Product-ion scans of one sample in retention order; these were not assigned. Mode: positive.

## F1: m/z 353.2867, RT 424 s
101.045 : 129
107.053 : 88
117.072 : 166
147.087 : 196
153.099 : 108
181.198 : 115
313.293 : 427
314.296 : 135
315.291 : 105
331.301 : 999
332.302 : 142
335.142 : 102
335.308 : 112
351.191 : 183

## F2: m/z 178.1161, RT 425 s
91.054 : 969
119.048 : 999
136.885 : 515
150.052 : 484
176.099 : 272

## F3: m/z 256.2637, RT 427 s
97.100 : 80
116.106 : 66
127.076 : 64
138.906 : 64
233.015 : 58
239.145 : 53
256.265 : 999

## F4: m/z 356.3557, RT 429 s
97.101 : 150
101.044 : 80
111.115 : 124
120.107 : 80
163.146 : 75
303.303 : 68
313.299 : 89
314.294 : 110
321.328 : 99
331.303 : 359
332.302 : 157
338.342 : 999
339.352 : 171
354.323 : 172

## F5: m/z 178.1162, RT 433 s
91.051 : 388
119.048 : 999
138.081 : 492

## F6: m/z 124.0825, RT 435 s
84.045 : 60
107.062 : 46
124.086 : 999

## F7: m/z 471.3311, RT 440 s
97.067 : 531
235.972 : 531
238.750 : 340
271.154 : 404
299.262 : 659
353.268 : 999
373.134 : 680
382.870 : 616
435.312 : 340
469.248 : 425

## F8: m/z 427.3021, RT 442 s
80.947 : 65
152.008 : 59
153.125 : 54
172.138 : 76
181.119 : 59
203.140 : 105
231.062 : 68
334.295 : 59
341.187 : 91
353.738 : 65
371.143 : 62
386.261 : 59
424.486 : 59
427.303 : 999

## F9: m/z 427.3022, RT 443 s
117.089 : 69
144.061 : 94
160.163 : 111
162.905 : 80
171.016 : 114
229.928 : 69
301.147 : 101
353.265 : 62
357.865 : 76
365.260 : 101
368.994 : 73
424.967 : 114
425.468 : 111
427.303 : 999

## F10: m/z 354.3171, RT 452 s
75.026 : 200
77.004 : 62
83.086 : 64
99.061 : 55
117.095 : 60
118.995 : 60
147.088 : 85
313.298 : 87
314.301 : 70
331.301 : 999
332.297 : 119
332.331 : 62
350.310 : 57
354.319 : 336

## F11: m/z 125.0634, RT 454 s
83.060 : 343
84.062 : 999
119.058 : 328

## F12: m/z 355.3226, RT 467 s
75.026 : 148
85.046 : 148
95.017 : 231
99.064 : 111
113.078 : 208
131.089 : 234
147.080 : 103
313.289 : 437
331.301 : 999
332.306 : 148
332.944 : 126
333.299 : 185
337.340 : 120
355.322 : 214

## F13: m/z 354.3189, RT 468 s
75.027 : 122
77.008 : 122
89.061 : 90
99.064 : 306
107.051 : 97
131.088 : 135
135.083 : 161
197.167 : 87
245.132 : 103
313.288 : 264
317.174 : 87
331.302 : 999
332.306 : 351
354.319 : 403

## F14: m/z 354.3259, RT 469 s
89.041 : 77
91.059 : 106
95.015 : 143
103.084 : 77
109.100 : 82
112.067 : 82
117.071 : 180
131.087 : 131
184.065 : 136
214.883 : 131
313.291 : 406
331.245 : 106
331.303 : 999
349.313 : 143

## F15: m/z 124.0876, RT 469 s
84.040 : 26
124.088 : 999

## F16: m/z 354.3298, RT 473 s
75.027 : 106
77.004 : 70
95.017 : 84
113.082 : 156
131.093 : 77
147.083 : 164
235.130 : 84
296.300 : 87
310.321 : 106
313.292 : 164
314.290 : 212
331.302 : 999
332.303 : 178
350.313 : 128

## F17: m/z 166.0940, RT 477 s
84.044 : 41
84.064 : 42
85.041 : 80
124.089 : 670
125.091 : 73
130.063 : 76
148.090 : 35
150.066 : 30
166.097 : 999

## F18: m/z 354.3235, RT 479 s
77.009 : 107
93.037 : 201
99.062 : 181
113.076 : 164
119.090 : 107
135.081 : 144
141.110 : 144
147.084 : 215
313.315 : 127
331.303 : 999
332.298 : 154
333.301 : 117
349.313 : 188
354.322 : 580

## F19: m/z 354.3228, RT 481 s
75.025 : 77
77.007 : 98
79.020 : 67
83.086 : 70
99.062 : 158
117.073 : 66
131.090 : 73
145.109 : 111
147.081 : 68
295.280 : 89
313.301 : 144
331.303 : 999
332.309 : 167
333.307 : 59

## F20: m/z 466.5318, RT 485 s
98.984 : 67
99.080 : 91
136.039 : 53
141.169 : 59
151.146 : 53
225.049 : 69
239.162 : 85
270.313 : 59
324.797 : 69
328.777 : 61
443.061 : 67
444.351 : 59
464.345 : 85
466.535 : 999

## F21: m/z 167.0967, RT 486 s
124.086 : 999
125.065 : 180
125.089 : 579
150.063 : 290

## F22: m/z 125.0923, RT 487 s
83.060 : 999
84.057 : 281
97.065 : 452
98.062 : 328

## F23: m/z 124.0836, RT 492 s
83.059 : 12
107.057 : 10
124.087 : 999

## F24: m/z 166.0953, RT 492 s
123.010 : 48
124.086 : 520
125.088 : 50
149.103 : 68
166.098 : 999

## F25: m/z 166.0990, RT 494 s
83.060 : 36
108.043 : 61
109.067 : 42
124.085 : 751
125.071 : 204
148.090 : 49
166.096 : 999

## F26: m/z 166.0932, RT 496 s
82.025 : 200
124.087 : 999
125.067 : 129
148.087 : 153

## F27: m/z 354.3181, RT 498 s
75.026 : 265
77.006 : 125
85.046 : 90
99.063 : 221
113.078 : 146
117.075 : 363
131.089 : 100
147.080 : 131
313.290 : 457
331.261 : 98
331.303 : 999
332.303 : 325
349.313 : 150
354.322 : 523

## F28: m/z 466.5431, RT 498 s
93.071 : 87
98.971 : 107
98.987 : 135
116.995 : 109
169.102 : 56
225.038 : 87
239.149 : 65
284.821 : 79
347.228 : 70
367.236 : 93
374.094 : 109
464.389 : 59
464.514 : 126
466.537 : 999

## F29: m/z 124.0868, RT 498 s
83.059 : 37
124.087 : 999

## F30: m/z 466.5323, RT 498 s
98.984 : 224
184.893 : 55
226.059 : 62
300.059 : 69
338.302 : 40
393.178 : 50
421.359 : 43
444.242 : 62
466.533 : 999

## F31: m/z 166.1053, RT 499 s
124.090 : 999
125.070 : 247
125.093 : 121
148.088 : 138

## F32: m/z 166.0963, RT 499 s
84.045 : 109
124.033 : 87
124.088 : 549
149.068 : 61
166.099 : 999

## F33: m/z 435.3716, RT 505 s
81.072 : 49
98.984 : 999
194.996 : 44
267.173 : 110
300.967 : 45
377.234 : 41
433.299 : 128

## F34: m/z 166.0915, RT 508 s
84.043 : 259
107.061 : 42
108.050 : 47
123.092 : 78
124.087 : 999
125.087 : 152
126.109 : 63
148.087 : 86
149.067 : 63
150.064 : 50

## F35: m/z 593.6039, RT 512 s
175.147 : 47
279.185 : 55
309.329 : 170
310.312 : 999
311.310 : 113
312.322 : 53
327.338 : 179
328.331 : 49
338.335 : 52
355.089 : 46
382.742 : 44
395.011 : 47
574.471 : 55
593.595 : 338

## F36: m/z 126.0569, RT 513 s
84.057 : 999

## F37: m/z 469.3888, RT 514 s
107.072 : 96
133.107 : 79
137.014 : 98
146.914 : 107
166.092 : 124
234.928 : 73
311.101 : 90
379.416 : 87
407.240 : 113
424.888 : 76
466.536 : 999
467.304 : 138
467.541 : 608
469.388 : 141

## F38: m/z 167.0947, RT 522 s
83.059 : 87
84.050 : 104
109.073 : 51
124.086 : 999
125.086 : 109

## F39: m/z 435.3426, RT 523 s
98.955 : 41
98.984 : 999
116.993 : 150
180.977 : 49
229.000 : 53
433.290 : 79

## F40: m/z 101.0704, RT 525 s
100.078 : 190
100.111 : 53
101.071 : 999

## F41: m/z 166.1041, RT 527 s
122.073 : 60
124.050 : 44
124.087 : 999
125.071 : 56

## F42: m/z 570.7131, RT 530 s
82.041 : 652
87.044 : 795
157.103 : 632
186.121 : 795
200.163 : 652
233.169 : 856
248.159 : 693
261.169 : 571
273.185 : 673
333.114 : 652
525.345 : 489
567.349 : 999
568.499 : 612
568.552 : 550

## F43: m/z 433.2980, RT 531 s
98.984 : 999
123.095 : 63
133.101 : 90
187.064 : 61
194.998 : 102
195.990 : 79
197.010 : 137
198.014 : 77
213.010 : 143
229.001 : 70
281.110 : 65
431.259 : 101
431.369 : 104
433.302 : 369

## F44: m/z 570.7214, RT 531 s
186.123 : 203
204.880 : 77
210.995 : 63
284.813 : 74
312.325 : 115
317.151 : 63
371.247 : 66
373.320 : 69
399.140 : 97
487.107 : 63
545.385 : 66
567.584 : 74
567.789 : 94
570.719 : 999

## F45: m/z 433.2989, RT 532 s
98.985 : 999
116.993 : 114
149.071 : 41
175.113 : 62
178.998 : 54
182.999 : 59
197.009 : 51
210.992 : 55
213.007 : 66
267.168 : 111
281.106 : 55
285.986 : 51
431.351 : 60
433.300 : 169

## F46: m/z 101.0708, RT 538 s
100.074 : 208
100.344 : 73
101.071 : 999
101.111 : 95

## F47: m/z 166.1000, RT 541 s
84.048 : 38
122.071 : 41
124.087 : 947
124.957 : 46
125.072 : 89
125.088 : 78
125.109 : 38
149.073 : 41
150.068 : 96
166.098 : 999

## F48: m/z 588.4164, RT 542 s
81.029 : 447
117.091 : 999
186.123 : 314
216.179 : 361
228.820 : 466
233.167 : 438
267.849 : 304
313.199 : 390
331.215 : 361
467.807 : 304
475.182 : 571
531.249 : 333
558.011 : 380
586.412 : 352

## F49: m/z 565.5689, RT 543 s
87.045 : 118
115.074 : 122
117.090 : 97
175.133 : 290
233.176 : 115
249.113 : 73
282.277 : 520
283.282 : 115
310.311 : 462
311.318 : 173
327.333 : 133
562.344 : 73
563.383 : 362
565.572 : 999

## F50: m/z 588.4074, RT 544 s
81.032 : 573
124.086 : 533
186.124 : 612
226.919 : 426
244.167 : 999
254.040 : 546
267.172 : 439
310.309 : 480
391.019 : 439
429.291 : 612
526.376 : 626
558.012 : 426
585.440 : 453
586.052 : 453

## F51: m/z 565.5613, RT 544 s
87.039 : 132
102.122 : 129
175.132 : 169
233.175 : 184
282.282 : 891
283.284 : 206
299.304 : 230
309.329 : 461
310.311 : 999
311.325 : 357
327.335 : 197
563.326 : 135
563.372 : 141
565.569 : 812

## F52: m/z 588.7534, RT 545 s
81.030 : 279
117.091 : 999
122.069 : 279
175.133 : 271
176.142 : 381
233.178 : 432
244.163 : 271
267.179 : 500
310.317 : 415
344.907 : 305
419.482 : 356
527.328 : 432
558.008 : 279
586.056 : 525

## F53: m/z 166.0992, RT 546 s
83.061 : 33
84.042 : 36
97.079 : 34
107.058 : 31
109.103 : 29
124.087 : 617
125.070 : 43
125.106 : 49
150.065 : 45
166.097 : 999

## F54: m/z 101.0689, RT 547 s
100.077 : 225
100.111 : 48
100.910 : 30
101.071 : 999

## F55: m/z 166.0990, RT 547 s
79.051 : 32
83.061 : 96
84.041 : 53
85.074 : 40
107.059 : 55
122.072 : 31
124.087 : 703
125.072 : 186
126.073 : 36
148.085 : 34
150.071 : 47
166.099 : 999

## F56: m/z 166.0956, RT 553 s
84.041 : 30
110.083 : 28
124.088 : 630
125.077 : 79
166.097 : 999

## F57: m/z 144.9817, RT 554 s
104.044 : 175
121.965 : 999
122.962 : 57
131.961 : 146
144.982 : 274

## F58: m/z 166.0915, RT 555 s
84.044 : 68
124.087 : 999
125.071 : 65
125.086 : 86
148.085 : 42
149.089 : 56

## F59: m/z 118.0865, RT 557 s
117.064 : 52
118.086 : 999
118.583 : 112

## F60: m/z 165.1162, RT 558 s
83.060 : 72
124.087 : 999
138.063 : 42
148.083 : 54
165.113 : 576

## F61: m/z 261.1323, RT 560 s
90.977 : 48
174.067 : 48
182.964 : 48
261.130 : 999

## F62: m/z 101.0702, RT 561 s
100.055 : 46
100.075 : 342
101.071 : 999

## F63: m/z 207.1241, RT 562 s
83.058 : 53
123.089 : 59
124.090 : 158
125.092 : 99
126.063 : 93
146.073 : 65
148.088 : 379
149.136 : 112
150.062 : 251
163.147 : 118
165.114 : 658
166.097 : 248
167.104 : 112
207.125 : 999

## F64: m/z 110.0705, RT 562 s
109.076 : 699
110.072 : 999

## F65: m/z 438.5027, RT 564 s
98.984 : 741
116.986 : 107
169.040 : 117
190.903 : 181
199.170 : 84
214.253 : 74
254.237 : 77
271.011 : 70
272.171 : 84
279.247 : 117
311.166 : 104
421.345 : 87
424.447 : 74
438.505 : 999

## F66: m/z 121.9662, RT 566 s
121.084 : 730
121.106 : 209
121.964 : 999
122.069 : 460
122.098 : 921

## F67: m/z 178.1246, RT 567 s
96.030 : 51
119.050 : 142
124.089 : 64
134.069 : 51
136.090 : 78
137.102 : 94
178.123 : 999

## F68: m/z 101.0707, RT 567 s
83.082 : 27
101.071 : 999

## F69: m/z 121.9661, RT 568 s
111.057 : 252
121.965 : 999

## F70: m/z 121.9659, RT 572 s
103.956 : 96
121.965 : 999

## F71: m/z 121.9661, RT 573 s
83.073 : 250
105.908 : 273
121.967 : 999

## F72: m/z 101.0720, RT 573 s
84.044 : 48
101.072 : 999

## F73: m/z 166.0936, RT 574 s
83.061 : 57
124.088 : 546
125.087 : 51
148.087 : 45
166.097 : 999

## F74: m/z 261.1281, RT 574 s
90.977 : 63
104.987 : 38
125.032 : 46
158.827 : 46
160.112 : 61
203.068 : 77
206.120 : 63
221.153 : 44
261.131 : 999

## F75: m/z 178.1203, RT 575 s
80.051 : 81
91.052 : 52
119.049 : 214
122.094 : 52
135.064 : 86
136.092 : 97
147.095 : 107
149.021 : 76
178.123 : 999

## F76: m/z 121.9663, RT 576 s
93.070 : 206
98.950 : 143
121.967 : 999

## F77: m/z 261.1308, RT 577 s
81.068 : 70
97.071 : 50
142.900 : 50
158.959 : 59
203.126 : 48
218.145 : 41
220.140 : 46
220.952 : 39
243.135 : 52
244.075 : 44
245.105 : 39
261.131 : 999

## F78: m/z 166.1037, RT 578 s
81.071 : 49
124.086 : 999
125.085 : 134
148.088 : 181

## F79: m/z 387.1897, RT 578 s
80.945 : 182
151.013 : 156
168.039 : 162
175.046 : 247
190.100 : 149
268.260 : 143
296.201 : 136
302.124 : 162
318.947 : 136
342.199 : 233
371.223 : 175
385.254 : 999
385.289 : 525
385.344 : 188

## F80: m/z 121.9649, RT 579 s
83.061 : 66
91.051 : 76
121.966 : 999

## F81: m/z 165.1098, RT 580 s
80.944 : 52
83.061 : 77
84.041 : 42
124.087 : 999
125.071 : 67
125.085 : 74
147.089 : 41
148.085 : 67
149.017 : 56
149.090 : 56
165.113 : 672

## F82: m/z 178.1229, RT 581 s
119.049 : 182
120.055 : 44
124.081 : 35
136.085 : 85
161.102 : 46
178.124 : 999

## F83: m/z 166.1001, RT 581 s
83.059 : 89
84.046 : 29
107.063 : 32
121.063 : 28
124.087 : 625
125.082 : 126
139.124 : 30
166.098 : 999

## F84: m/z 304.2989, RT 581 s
80.944 : 238
91.053 : 143
133.993 : 182
153.051 : 166
168.037 : 484
191.028 : 206
212.237 : 444
279.130 : 222
304.303 : 999

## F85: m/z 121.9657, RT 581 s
83.054 : 41
103.955 : 38
121.966 : 999

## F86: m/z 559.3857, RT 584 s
109.104 : 166
158.965 : 199
168.034 : 172
222.984 : 124
235.078 : 156
311.271 : 124
388.147 : 156
514.406 : 161
515.311 : 177
516.305 : 193
516.836 : 129
556.283 : 134
557.302 : 134
559.382 : 999

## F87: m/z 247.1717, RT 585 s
80.948 : 57
124.086 : 999
125.087 : 112
126.088 : 52
138.106 : 60
148.086 : 68
148.104 : 55
165.115 : 54
174.103 : 46
189.116 : 96
191.117 : 46
206.126 : 44
229.112 : 51
247.169 : 287

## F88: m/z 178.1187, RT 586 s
91.056 : 153
95.058 : 101
118.999 : 104
119.047 : 288
120.078 : 104
123.055 : 87
151.088 : 118
178.123 : 999

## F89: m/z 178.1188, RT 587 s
119.048 : 999
120.053 : 844
123.080 : 465
126.066 : 275
135.008 : 362
136.087 : 413
138.067 : 740
142.072 : 654
161.132 : 327

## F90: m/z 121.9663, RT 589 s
121.966 : 999
122.071 : 285
122.095 : 102

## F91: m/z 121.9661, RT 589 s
82.066 : 37
121.966 : 999

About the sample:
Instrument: maXis
Study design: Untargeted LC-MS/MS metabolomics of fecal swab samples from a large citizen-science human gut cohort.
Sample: run type: blank
Dataset: AmericanGut3K dataset
Accession: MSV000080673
